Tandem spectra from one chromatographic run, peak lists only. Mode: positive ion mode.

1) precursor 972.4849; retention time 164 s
637.307; 100 | 654.333; 28 | 638.311; 19 | 972.485; 15 | 581.244; 12 | 655.337; 6 | 659.290; 2

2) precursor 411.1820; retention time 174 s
133.064; 100 | 411.181; 82 | 277.106; 9 | 379.324; 9 | 393.358; 6 | 393.338; 6 | 379.286; 6 | 215.105; 5 | 361.311; 4 | 147.114; 4

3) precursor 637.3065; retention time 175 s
637.307; 100 | 581.244; 56 | 525.181; 19 | 337.024; 6 | 393.087; 5 | 469.119; 4

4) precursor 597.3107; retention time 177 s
597.310; 100 | 455.137; 17 | 59.062; 14 | 537.287; 7 | 403.210; 2 | 269.135; 1 | 184.073; 1 | 473.149; 1 | 511.257; 1 | 493.250; 1

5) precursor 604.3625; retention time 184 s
74.098; 100 | 88.110; 21 | 484.202; 18 | 546.351; 15 | 440.212; 13 | 119.085; 12 | 263.125; 10 | 587.321; 10 | 544.257; 5 | 435.166; 4

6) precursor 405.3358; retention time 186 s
405.333; 100 | 323.226; 89 | 341.234; 38 | 345.216; 12 | 387.320; 4 | 364.255; 4 | 364.242; 4 | 359.245; 3 | 387.347; 3 | 133.102; 3

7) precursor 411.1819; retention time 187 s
329.243; 100 | 351.308; 48 | 133.064; 21 | 411.180; 20 | 347.297; 6 | 104.992; 5 | 379.320; 5 | 393.368; 3 | 350.195; 2

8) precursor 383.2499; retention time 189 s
323.227; 100 | 341.237; 33 | 383.254; 17 | 359.249; 2 | 301.142; 2

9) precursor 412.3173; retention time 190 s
330.248; 100 | 352.312; 99 | 275.257; 25 | 351.314; 12 | 395.317; 12 | 59.064; 8 | 329.240; 7 | 376.317; 7 | 395.351; 6 | 389.174; 6

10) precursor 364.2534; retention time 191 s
323.225; 100 | 341.237; 30 | 329.296; 30 | 347.307; 15 | 364.252; 7 | 255.258; 7 | 254.252; 4 | 359.248; 3 | 328.295; 3 | 322.188; 3

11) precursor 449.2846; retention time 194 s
367.282; 100 | 449.287; 28 | 389.262; 25 | 315.227; 9 | 104.991; 9 | 431.319; 3 | 407.260; 3 | 307.245; 2 | 59.062; 2

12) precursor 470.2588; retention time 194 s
470.258; 100 | 453.246; 4 | 309.249; 3 | 330.252; 2 | 435.382; 2 | 417.378; 2 | 328.145; 2 | 410.233; 1 | 113.061; 1 | 380.868; 1

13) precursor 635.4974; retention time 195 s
635.495; 100 | 329.242; 60

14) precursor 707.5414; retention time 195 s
707.545; 100 | 647.463; 4 | 184.071; 3 | 328.289; 1 | 415.265; 1 | 327.293; 1 | 346.304; 1 | 329.241; 1

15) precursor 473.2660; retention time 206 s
473.264; 100 | 59.062; 24 | 413.263; 19 | 455.331; 9 | 413.285; 7 | 406.337; 7 | 301.145; 4

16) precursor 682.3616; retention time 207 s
682.367; 100 | 637.344; 35 | 581.277; 10 | 637.307; 8 | 665.353; 5 | 531.278; 4 | 353.188; 4 | 525.219; 3 | 673.982; 3 | 525.181; 2

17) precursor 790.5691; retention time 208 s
790.565; 100 | 184.073; 12 | 772.545; 11 | 177.091; 5 | 591.355; 3 | 659.313; 1 | 754.529; 1 | 755.041; 1 | 221.115; 1 | 730.241; 1

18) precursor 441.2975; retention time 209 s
441.297; 100 | 381.333; 14 | 184.077; 7 | 339.230; 5 | 399.359; 3 | 381.228; 3 | 88.113; 3 | 256.959; 3 | 101.114; 2 | 193.120; 1

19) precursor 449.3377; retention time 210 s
59.062; 100 | 431.391; 10 | 431.348; 9 | 348.253; 7 | 389.257; 6 | 417.339; 4 | 393.080; 4 | 139.077; 2 | 59.085; 2

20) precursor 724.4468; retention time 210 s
724.447; 100 | 88.112; 14 | 637.343; 5 | 659.292; 1 | 581.276; 1 | 88.076; 1 | 541.392; 1

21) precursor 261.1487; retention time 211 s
98.975; 100 | 159.031; 44 | 160.034; 33 | 140.002; 32 | 141.003; 30 | 99.978; 21 | 160.000; 11 | 201.064; 11 | 69.070; 8 | 200.971; 7

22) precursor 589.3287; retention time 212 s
589.324; 100 | 59.062; 19 | 309.203; 2 | 59.083; 1

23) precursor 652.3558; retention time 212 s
652.352; 100 | 88.112; 25 | 635.304; 2

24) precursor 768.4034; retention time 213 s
768.404; 100 | 184.072; 4 | 751.418; 3 | 634.742; 2 | 550.250; 1 | 132.136; 1

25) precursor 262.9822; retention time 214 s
262.982; 100 | 143.054; 87 | 104.991; 73 | 203.112; 34 | 82.997; 26 | 101.007; 24 | 203.071; 16 | 136.948; 10 | 123.120; 10 | 143.018; 7

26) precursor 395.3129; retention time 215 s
395.312; 100 | 149.022; 8 | 363.329; 4 | 377.338; 3 | 363.290; 3 | 196.125; 2 | 152.036; 2 | 345.317; 2 | 378.325; 2 | 237.187; 1

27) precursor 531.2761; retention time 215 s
531.275; 100 | 119.085; 52 | 133.064; 15 | 397.202; 7 | 411.180; 6 | 243.101; 4 | 235.148; 2 | 307.117; 2 | 261.113; 1 | 351.258; 1

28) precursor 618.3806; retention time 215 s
618.379; 100 | 88.112; 36 | 506.192; 6 | 531.272; 4 | 562.252; 4 | 400.156; 2 | 441.320; 2 | 119.085; 2 | 397.192; 1 | 88.075; 1

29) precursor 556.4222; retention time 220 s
556.422; 100 | 177.090; 63 | 371.207; 12 | 133.064; 6 | 496.236; 4 | 539.421; 4 | 371.224; 3 | 539.392; 2 | 251.094; 2 | 332.875; 1

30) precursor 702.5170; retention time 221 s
702.516; 100 | 177.090; 24 | 503.291; 4 | 184.073; 2 | 661.305; 2 | 133.065; 2 | 344.261; 1 | 700.245; 1 | 133.083; 1 | 424.343; 1

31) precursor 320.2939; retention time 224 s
320.293; 100 | 294.939; 4 | 260.954; 3 | 93.074; 2 | 216.979; 1

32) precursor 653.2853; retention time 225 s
653.282; 100 | 597.221; 27 | 541.156; 15 | 636.331; 8 | 329.097; 3 | 409.065; 3 | 485.095; 2 | 385.158; 1 | 273.035; 1 | 353.000; 1

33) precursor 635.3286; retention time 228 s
635.325; 100 | 579.264; 22 | 523.203; 17 | 467.139; 7 | 219.173; 6 | 163.110; 4 | 361.097; 3 | 241.197; 2 | 279.112; 2 | 603.465; 2

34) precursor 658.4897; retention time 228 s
658.490; 100 | 177.090; 34 | 459.260; 7 | 133.063; 4

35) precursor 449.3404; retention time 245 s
59.062; 100 | 149.023; 56 | 121.028; 4 | 389.341; 4

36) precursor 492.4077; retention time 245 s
102.127; 100 | 475.298; 44 | 419.229; 21 | 363.171; 19 | 307.108; 9 | 251.047; 6 | 100.110; 3 | 372.226; 3 | 60.082; 3 | 352.865; 2

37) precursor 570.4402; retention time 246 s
570.436; 100 | 177.089; 69 | 371.207; 15 | 133.064; 5 | 413.268; 3 | 510.260; 2

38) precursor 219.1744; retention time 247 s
219.173; 100 | 98.975; 57 | 203.141; 23 | 159.032; 16 | 133.101; 5 | 158.994; 5 | 161.134; 5 | 177.041; 4 | 116.986; 4 | 121.102; 3

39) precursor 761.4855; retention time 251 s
761.487; 100 | 219.174; 86 | 744.462; 9 | 743.545; 7 | 184.073; 5 | 179.106; 4 | 688.396; 4

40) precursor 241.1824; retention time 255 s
180.978; 100 | 98.975; 82 | 140.001; 53 | 159.032; 16 | 223.977; 12 | 181.028; 11 | 200.057; 7 | 199.028; 7 | 177.046; 6 | 196.966; 6

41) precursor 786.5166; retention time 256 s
786.520; 100 | 184.073; 15 | 768.558; 10 | 59.062; 7 | 726.753; 1 | 726.878; 1 | 766.434; 1 | 727.183; 1 | 88.113; 1 | 783.959; 1

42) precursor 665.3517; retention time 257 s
665.346; 100 | 237.163; 22 | 119.085; 13 | 133.064; 8 | 279.123; 5 | 429.190; 5 | 411.175; 4 | 235.147; 2 | 243.103; 2 | 131.084; 2

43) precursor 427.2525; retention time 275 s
427.252; 100 | 179.000; 17 | 247.063; 11 | 194.994; 8 | 164.983; 7 | 180.979; 3 | 263.057; 3 | 261.079; 3 | 219.030; 2 | 265.075; 2

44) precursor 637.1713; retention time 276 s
637.169; 100 | 581.106; 100 | 581.240; 24 | 525.182; 17 | 621.314; 10 | 479.080; 9 | 328.975; 8 | 417.083; 6 | 620.298; 6 | 315.055; 5

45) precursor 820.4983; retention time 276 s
761.473; 100 | 637.480; 70 | 602.318; 6 | 184.073; 5 | 384.152; 5

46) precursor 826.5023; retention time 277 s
826.497; 100 | 808.576; 36 | 184.072; 11 | 608.328; 3 | 185.075; 2 | 637.480; 1 | 823.851; 1 | 390.161; 1 | 186.076; 1 | 761.469; 1

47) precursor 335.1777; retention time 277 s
335.178; 100 | 271.205; 39 | 279.112; 18 | 243.176; 17 | 197.131; 10 | 215.140; 9 | 213.163; 9 | 149.022; 7 | 159.082; 6 | 241.157; 6

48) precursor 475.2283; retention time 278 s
419.165; 100 | 475.227; 62 | 418.162; 28 | 147.019; 8 | 363.101; 7 | 363.197; 7 | 417.156; 6 | 363.173; 5 | 306.038; 5 | 362.098; 5

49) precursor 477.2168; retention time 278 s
417.160; 100 | 335.178; 45 | 361.097; 36 | 279.115; 23 | 271.206; 17 | 305.034; 16 | 223.051; 12 | 215.143; 11 | 477.220; 5 | 435.168; 4

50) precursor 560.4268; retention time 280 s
560.420; 100 | 88.112; 46 | 397.295; 7 | 287.150; 4 | 361.191; 3 | 504.291; 2 | 315.149; 2 | 305.241; 2 | 413.296; 1

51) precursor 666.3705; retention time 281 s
621.311; 100 | 666.369; 97 | 509.185; 13 | 565.248; 10 | 453.123; 3 | 433.153; 3 | 335.177; 2 | 279.113; 2

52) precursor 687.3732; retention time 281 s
627.319; 100 | 645.329; 57 | 646.302; 30 | 687.376; 6

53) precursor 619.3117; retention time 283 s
565.245; 100 | 509.194; 72 | 431.140; 63 | 335.173; 52 | 223.055; 40 | 279.114; 27 | 453.118; 20 | 601.579; 18 | 587.498; 17 | 507.167; 16

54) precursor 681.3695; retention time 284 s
621.312; 100 | 565.250; 72 | 509.187; 59 | 335.179; 26 | 453.125; 24 | 279.116; 17 | 271.207; 16 | 223.053; 11 | 215.144; 6 | 681.373; 5

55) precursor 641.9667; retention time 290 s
625.323; 100 | 624.320; 12 | 569.260; 12 | 513.196; 12 | 512.194; 12 | 509.186; 11 | 453.124; 8 | 568.258; 6 | 621.310; 5 | 279.115; 5

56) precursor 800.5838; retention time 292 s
782.571; 100 | 800.582; 71 | 184.073; 31 | 643.294; 3

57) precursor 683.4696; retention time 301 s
683.463; 100 | 623.317; 33 | 643.294; 15 | 567.258; 9 | 59.062; 7 | 622.313; 7 | 511.192; 4 | 624.431; 3 | 510.188; 3 | 566.248; 2

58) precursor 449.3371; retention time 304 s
59.061; 100 | 431.385; 59 | 59.069; 40 | 417.375; 26 | 149.021; 4

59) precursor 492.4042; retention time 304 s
492.410; 100 | 102.127; 69 | 419.239; 52 | 475.300; 48 | 363.174; 38 | 251.042; 19 | 307.109; 16 | 391.288; 7 | 74.099; 4 | 149.024; 3

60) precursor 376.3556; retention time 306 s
376.356; 100 | 256.964; 48 | 274.974; 14 | 217.053; 5 | 292.992; 4 | 316.987; 4 | 316.900; 3 | 214.952; 3 | 98.974; 2 | 88.114; 2

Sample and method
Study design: Pregnant sheep were exposed to three doses of bisphenol A (BPA) during gestation, and plasma lipid profiles were compared with untreated controls. The aim is to test whether gestational BPA exposure alters circulating free fatty acids and causes dyslipidemia.
Run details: run type: pooled QC
Title: Metabolomics Workbench ST000686 - GNPS - Lipodomics and Gestational bisphenol A (BPA) exposure
Keywords: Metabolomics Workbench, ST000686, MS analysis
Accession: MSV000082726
